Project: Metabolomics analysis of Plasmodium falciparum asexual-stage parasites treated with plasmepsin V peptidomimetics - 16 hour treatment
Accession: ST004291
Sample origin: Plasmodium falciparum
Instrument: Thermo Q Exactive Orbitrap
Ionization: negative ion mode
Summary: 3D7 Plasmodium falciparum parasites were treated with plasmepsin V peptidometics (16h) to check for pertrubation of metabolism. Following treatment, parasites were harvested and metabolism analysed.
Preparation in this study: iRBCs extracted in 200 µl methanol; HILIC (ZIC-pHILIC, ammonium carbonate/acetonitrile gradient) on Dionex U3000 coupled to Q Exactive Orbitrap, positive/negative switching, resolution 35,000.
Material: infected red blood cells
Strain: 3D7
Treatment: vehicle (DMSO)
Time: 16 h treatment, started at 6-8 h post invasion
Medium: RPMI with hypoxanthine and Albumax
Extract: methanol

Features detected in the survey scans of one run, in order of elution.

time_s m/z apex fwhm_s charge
505 91.639 9.1e4 34 -
505 666.281 8.7e4 16 -
505 686.783 7.7e4 14 -
505 652.793 7.4e4 12 -
506 219.107 6.8e4 15 -
506 334.918 6.5e4 17 -
507 758.777 1.3e5 4 -
507 122.977 1.1e5 13 -
508 495.841 1.0e5 14 -
508 1003.671 9.0e4 19 -
508 668.430 5.6e4 9 -
509 188.968 1.5e5 9 -
509 780.762 1.5e5 9 -
509 228.970 1.2e5 16 -
509 643.799 1.2e5 10 -
509 1001.335 1.1e5 5 -
509 833.745 1.1e5 11 -
509 100.973 8.9e4 6 -
509 294.869 8.6e4 13 -
510 188.911 1.6e5 14 -
510 188.963 1.4e5 8 -
510 122.981 9.1e4 8 -
511 895.370 1.4e5 13 -
511 231.044 1.2e5 12 -
511 240.085 8.0e4 9 -
511 164.964 7.6e4 15 -
512 621.816 1.5e5 37 -
512 473.859 1.4e5 8 -
512 146.980 1.3e5 30 -
512 256.236 7.4e4 6 -
512 724.774 7.3e4 43 -
513 822.755 8.6e4 6 -
513 972.683 8.1e4 18 -
513 1089.635 7.2e4 15 -
513 1037.659 6.1e4 13 -
514 116.929 2.5e5 92 -
514 732.094 1.5e5 43 -
514 707.771 1.5e5 17 -
514 886.729 1.2e5 10 -
514 813.736 8.9e4 18 -
514 762.486 6.6e4 9 -
515 249.055 7.3e4 12 -
515 381.204 7.0e4 6 -
515 710.116 5.2e4 7 -
516 754.085 2.1e5 14 -
516 769.772 1.3e5 6 -
516 705.799 8.9e4 5 -
516 1049.982 8.5e4 7 -
516 746.756 6.4e4 11 -
517 983.675 2.1e5 15 -
517 873.380 1.4e5 14 -
517 100.979 9.6e4 29 -
517 185.082 7.9e4 15 -
517 243.081 6.9e4 11 -
517 269.928 6.6e4 17 -
517 134.047 6.5e4 9 -
518 122.977 1.2e5 23 -
518 716.790 1.0e5 11 -
518 741.505 9.7e4 9 -
518 686.281 9.0e4 8 -
519 186.972 1.5e5 61 -
519 613.300 1.0e5 10 -
519 792.747 6.8e4 14 -
520 738.112 1.0e5 7 -
520 864.737 1.0e5 10 -
520 719.264 1.0e5 9 -
520 228.901 8.1e4 9 -
520 277.144 7.6e4 9 -
520 557.295 7.6e4 13 -
520 666.781 7.5e4 10 -
520 142.982 7.5e4 12 -
520 727.781 7.4e4 17 -
521 185.971 2.2e5 125 -
521 145.979 1.8e5 134 -
521 188.972 1.4e5 20 -
521 228.913 9.7e4 10 -
521 979.345 9.6e4 10 -
521 122.985 9.5e4 9 -
521 339.200 7.5e4 10 -
521 686.783 6.4e4 8 -
522 94.981 2.3e5 117 -
522 100.002 1.2e5 26 -
522 758.775 1.0e5 9 -
522 966.016 8.7e4 6 -
522 825.230 6.9e4 16 -
522 792.246 9.3e4 20 -
522 719.096 6.5e4 14 -
523 228.976 9.5e4 18 -
523 344.183 6.3e4 14 -
524 696.776 2.5e5 9 -
525 526.832 2.1e5 59 -
525 641.825 9.4e4 12 -
525 206.970 8.4e4 11 -
526 739.263 1.2e5 12 -
526 580.315 8.4e4 16 2
527 931.694 1.2e5 11 -
527 723.458 6.0e4 8 -
528 105.936 8.3e4 28 -
528 560.818 6.2e4 6 -
528 652.790 6.2e4 10 -
529 169.098 1.4e5 136 -
529 227.202 6.8e4 18 -
529 154.088 5.3e4 5 -
530 537.832 1.4e5 13 -
530 228.894 1.1e5 25 -
530 1142.616 9.7e4 8 -
530 420.877 9.1e4 5 -
530 495.293 9.0e4 6 -
530 377.983 7.3e4 7 -
531 749.764 1.1e5 20 -
531 122.954 8.7e4 8 -
531 738.114 7.6e4 9 -
531 547.828 7.1e4 6 -
532 950.693 1.8e5 26 -
532 767.417 1.6e5 19 -
532 303.909 1.5e5 13 -
532 758.782 1.3e5 7 -
532 966.014 7.9e4 6 -
532 710.120 6.3e4 8 -
532 633.797 6.0e4 9 -
533 188.911 1.4e5 21 -
533 736.798 9.9e4 7 -
533 754.420 7.3e4 5 -
533 235.170 5.3e4 20 -
534 877.709 2.5e5 50 -
534 944.023 1.1e5 7 -
534 739.436 4.9e4 28 3
535 897.709 2.3e5 104 -
535 895.370 1.3e5 5 -
535 274.926 5.2e4 27 -
536 931.696 1.2e5 10 -
536 116.934 1.1e5 33 -
536 719.766 9.0e4 8 -
536 122.951 8.9e4 6 -
536 686.782 8.3e4 7 -
536 1056.655 7.0e4 9 -
537 860.050 1.4e5 28 -
537 633.296 7.2e4 10 -
538 381.107 1.4e5 15 -
538 170.997 9.9e4 13 -
538 100.978 9.4e4 23 -
538 403.089 7.7e4 8 -
538 906.739 6.8e4 6 -
539 557.842 8.2e4 9 -
539 661.452 5.7e4 19 -
540 813.736 1.0e5 14 -
540 508.837 9.9e4 11 -
540 110.976 7.7e4 8 -
540 666.782 8.9e4 3 -
540 702.793 7.9e4 6 -
541 663.807 1.1e5 23 -
541 886.728 1.1e5 9 -
541 979.345 9.5e4 18 -
542 343.073 1.4e5 15 -
542 102.990 1.2e5 19 -
542 185.057 1.2e5 14 -
542 754.420 6.1e4 11 -
542 306.077 6.0e4 6 -
544 130.087 6.7e4 9 -
545 767.415 1.7e5 13 -
545 855.729 1.1e5 15 -
545 864.731 8.8e4 15 -
545 171.139 6.3e4 7 -
546 648.120 8.7e4 19 -
546 825.229 6.5e4 21 -
546 873.671 5.6e4 7 -
547 134.047 1.3e5 13 -
547 122.983 9.5e4 13 -
547 228.901 9.1e4 11 -
547 100.997 7.6e4 21 -
547 315.027 7.2e4 10 -
547 206.923 4.9e4 11 -
548 122.977 1.0e5 18 -
548 303.909 9.9e4 25 -
548 1049.989 7.6e4 18 -
548 919.702 7.5e4 6 -
548 1071.976 6.4e4 11 -
549 833.743 1.0e5 8 -
549 666.282 9.5e4 10 2
549 91.639 7.7e4 25 -
549 705.800 7.6e4 24 -
549 769.773 7.4e4 31 -
549 845.230 5.6e4 9 -
549 1116.640 4.7e4 5 -
550 838.060 1.2e5 38 -
550 716.790 9.6e4 15 -
550 944.025 8.3e4 21 -
550 1056.652 7.9e4 8 -
550 727.779 6.0e4 15 -
550 928.718 5.4e4 7 -
551 188.968 1.2e5 12 -
551 643.799 1.2e5 11 -
551 122.951 9.5e4 9 -
551 228.969 9.0e4 16 -
551 325.904 5.1e4 11 -
552 101.989 1.6e5 33 -
552 610.825 1.2e5 19 -
552 188.907 9.7e4 15 -
552 188.962 8.7e4 26 -
552 100.973 8.4e4 10 -
